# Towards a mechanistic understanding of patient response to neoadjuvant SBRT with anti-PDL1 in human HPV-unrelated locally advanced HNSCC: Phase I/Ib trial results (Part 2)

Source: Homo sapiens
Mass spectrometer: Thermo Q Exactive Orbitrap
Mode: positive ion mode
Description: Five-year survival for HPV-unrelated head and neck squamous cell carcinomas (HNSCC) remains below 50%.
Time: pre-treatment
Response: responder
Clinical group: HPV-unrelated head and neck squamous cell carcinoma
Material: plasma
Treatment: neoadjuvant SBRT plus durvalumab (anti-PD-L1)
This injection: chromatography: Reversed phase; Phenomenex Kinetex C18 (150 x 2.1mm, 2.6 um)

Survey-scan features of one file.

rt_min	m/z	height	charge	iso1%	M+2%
2.78	468.308	1.8e4	1	24	-
2.78	490.290	4.7e3	-	-	-
2.78	219.976	4.2e3	-	-	-
2.78	742.535	1.9e3	-	-	-
2.78	130.050	1.2e3	-	-	-
2.79	824.555	6.1e3	1	43	-
2.79	822.538	2.9e3	-	-	-
2.79	366.373	2.6e3	-	-	-
2.79	754.593	1.9e3	-	-	-
2.79	226.035	1.6e3	-	-	-
2.79	148.112	1.3e3	-	-	-
2.79	139.087	1.2e3	-	-	-
2.79	337.167	1.1e4	-	-	-
2.80	339.163	4.0e3	-	-	-
2.80	481.311	3.0e3	-	-	-
2.80	741.529	2.2e3	-	-	-
2.80	151.097	1.3e3	-	-	-
2.80	184.018	1.3e3	-	-	-
2.81	85.067	2.1e3	-	-	-
2.81	231.251	1.7e3	-	-	-
2.82	179.093	1.4e4	-	-	-
2.82	212.201	1.0e3	-	-	-
2.83	269.226	4.8e4	1	22	-
2.83	480.308	7.5e3	-	-	-
2.83	700.572	4.2e3	-	-	-
2.83	531.408	3.5e3	-	-	-
2.83	133.033	3.2e3	-	-	-
2.83	820.618	2.5e3	-	-	-
2.83	305.303	2.1e3	-	-	-
2.83	614.777	2.0e3	-	-	-
2.83	182.154	1.5e3	-	-	-
2.84	544.339	1.2e5	1	28	8
2.84	566.321	2.3e4	1	38	-
2.84	141.983	2.1e4	-	-	-
2.84	218.978	3.9e3	-	-	-
2.84	722.553	2.9e3	-	-	-
2.84	183.020	2.2e3	-	-	-
2.84	724.545	1.8e3	-	-	-
2.84	731.542	1.7e3	-	-	-
2.84	164.143	1.6e3	-	-	-
2.85	121.023	3.0e3	-	-	-
2.85	230.005	1.3e3	-	-	-
2.85	209.018	8.3e2	-	-	-
2.85	542.321	7.8e3	1	31	-
2.85	152.047	4.2e3	-	-	-
2.85	240.232	2.1e3	-	-	-
2.85	167.999	1.3e3	-	-	-
2.86	520.339	3.6e4	1	29	-
2.86	226.012	1.7e4	-	-	-
2.86	256.263	6.4e3	-	-	-
2.86	125.084	1.6e3	-	-	-
2.87	779.605	1.7e3	-	-	-
2.89	81.045	5.8e4	-	-	-
2.89	140.082	3.8e4	-	-	-
2.89	112.519	2.1e3	-	-	-
2.89	87.092	2.1e3	-	-	-
2.90	282.279	1.3e4	-	-	-
2.90	84.057	1.1e4	-	-	-
2.90	796.583	1.1e4	-	-	-
2.90	706.537	4.7e3	-	-	-
2.90	783.068	3.7e3	-	-	-
2.90	754.535	3.6e3	1	58	-
2.90	182.022	3.3e3	-	-	-
2.90	756.077	2.9e3	-	-	-
2.90	781.618	2.8e3	-	-	-
2.90	818.566	2.7e3	-	-	-
2.90	747.572	2.4e3	-	-	-
2.90	87.055	2.3e3	-	-	-
2.90	778.571	2.3e3	-	-	-
2.90	153.044	2.0e3	-	-	-
2.90	114.016	1.5e3	-	-	-
2.90	142.967	1.3e3	-	-	-
2.90	211.131	1.1e3	-	-	-
2.91	140.986	1.1e4	-	-	-
2.91	217.979	9.7e3	-	-	-
2.91	769.592	5.2e3	-	-	-
2.91	508.376	2.6e3	-	-	-
2.91	100.011	2.2e3	-	-	-
2.91	142.984	1.5e3	-	-	-
2.91	103.075	1.2e3	-	-	-
2.91	112.896	3.0e3	-	-	-
2.91	400.764	2.9e3	-	-	-
2.91	133.063	1.7e3	-	-	-
2.91	186.986	1.7e3	-	-	-
2.91	216.986	1.7e3	-	-	-
2.92	140.082	3.7e4	-	-	-
2.92	179.093	1.5e4	-	-	-
2.92	122.071	1.1e4	-	-	-
2.92	163.098	9.4e3	-	-	-
2.92	152.082	5.1e3	-	-	-
2.92	149.082	3.8e3	-	-	-
2.92	135.066	3.5e3	-	-	-
2.92	148.087	3.4e3	-	-	-
2.92	771.607	2.4e3	-	-	-
2.92	188.978	1.8e3	-	-	-
2.92	380.256	1.3e3	-	-	-
2.93	494.323	3.4e4	1	25	-
2.93	268.263	2.1e4	-	-	-
2.93	701.558	1.9e4	1	43	-
2.93	729.590	1.5e4	-	-	-
2.93	768.588	1.1e4	-	-	-
2.93	516.305	9.5e3	1	26	-
2.93	778.536	6.3e3	-	-	-
2.93	227.010	5.8e3	-	-	-
2.93	172.976	5.5e3	-	-	-
2.93	730.538	4.4e3	1	73	-
2.93	199.015	4.3e3	-	-	-
2.93	158.964	3.9e3	-	-	-
2.93	438.298	3.8e3	-	-	-
2.93	820.525	3.5e3	-	-	-
2.93	767.069	3.4e3	1	72	-
2.93	741.530	3.3e3	-	-	-
2.93	822.539	3.3e3	-	-	-
2.93	818.603	2.6e3	-	-	-
2.93	785.083	2.5e3	-	-	-
2.93	697.525	2.4e3	-	-	-
2.93	865.526	2.1e3	-	-	-
2.93	482.360	1.8e3	-	-	-
2.93	93.057	1.8e3	-	-	-
2.93	139.050	1.7e3	-	-	-
2.93	765.555	1.3e3	-	-	-
2.93	72.081	1.1e3	-	-	-
2.94	726.560	1.5e4	1	34	-
2.94	183.010	1.0e4	-	-	-
2.94	831.570	6.7e3	-	-	-
2.94	793.556	6.0e3	-	-	-
2.94	754.564	4.3e3	-	-	-
2.94	807.068	3.3e3	-	-	-
2.94	815.631	2.6e3	-	-	-
2.94	258.980	1.8e3	-	-	-
2.94	130.050	1.7e3	-	-	-
2.94	333.334	1.6e3	-	-	-
2.94	522.355	1.5e3	-	-	-
2.94	180.138	1.3e3	-	-	-
2.95	840.524	2.9e3	-	-	-
2.95	482.324	2.6e3	-	-	-
2.95	771.572	2.5e3	-	-	-
2.95	394.353	1.4e3	-	-	-
2.95	184.018	1.3e3	-	-	-
2.96	367.340	2.7e3	-	-	-
2.96	797.083	2.6e3	-	-	-
2.96	643.587	1.5e3	-	-	-
2.96	105.953	5.3e4	-	-	-
2.96	725.556	3.2e4	-	-	-
2.96	756.553	1.9e4	1	47	-
2.96	226.180	1.2e4	-	-	-
2.96	84.057	1.1e4	-	-	-
2.96	112.021	6.7e3	-	-	-
2.96	209.153	5.3e3	-	-	-
2.96	244.191	5.3e3	-	-	-
2.96	354.336	5.0e3	-	-	-
2.96	570.355	4.6e3	-	-	-
2.96	866.539	4.4e3	-	-	-
2.96	140.904	4.3e3	-	-	-
2.96	835.664	3.8e3	-	-	-
2.96	797.622	3.8e3	-	-	-
2.96	743.575	3.6e3	-	-	-
2.96	163.001	3.5e3	-	-	-
2.96	864.521	3.2e3	-	-	-
2.96	767.543	3.1e3	-	-	-
2.96	819.572	2.9e3	-	-	-
2.96	336.326	2.9e3	-	-	-
2.96	226.216	2.5e3	-	-	-
2.96	791.539	2.4e3	-	-	-
2.96	198.185	2.3e3	-	-	-
2.96	229.199	2.0e3	-	-	-
2.96	834.654	2.0e3	-	-	-
2.96	164.143	1.8e3	-	-	-
2.96	178.949	1.8e3	-	-	-
2.96	891.543	1.7e3	-	-	-
2.98	521.419	5.6e3	-	-	-
2.98	401.264	2.2e3	-	-	-
2.98	79.021	1.9e3	-	-	-
2.98	817.591	1.8e3	-	-	-
2.98	742.535	1.8e3	-	-	-
2.99	81.045	6.5e4	-	-	-
2.99	140.082	4.9e4	-	-	-
2.99	99.055	2.0e4	-	-	-
2.99	98.071	1.4e4	-	-	-
2.99	71.060	8.6e3	-	-	-
2.99	85.076	2.9e3	-	-	-
2.99	526.377	2.3e3	-	-	-
2.99	821.587	1.5e3	-	-	-
3.00	366.336	1.1e4	-	-	-
3.00	809.649	2.8e3	-	-	-
3.00	153.045	1.9e3	-	-	-
3.00	106.957	1.3e3	-	-	-
3.00	172.103	1.2e3	-	-	-
3.01	179.093	1.3e4	-	-	-
3.02	228.196	1.6e4	-	-	-
3.02	452.394	5.2e3	-	-	-
3.02	305.303	2.5e3	-	-	-
3.02	756.078	1.9e3	-	-	-
3.02	783.068	1.9e3	-	-	-
3.02	132.102	1.9e3	-	-	-
3.02	799.667	1.7e3	-	-	-
3.02	628.499	1.1e4	-	-	-
3.02	469.388	9.4e3	1	27	-
3.02	244.191	7.9e3	-	-	-
3.04	90.977	2.8e4	-	-	-
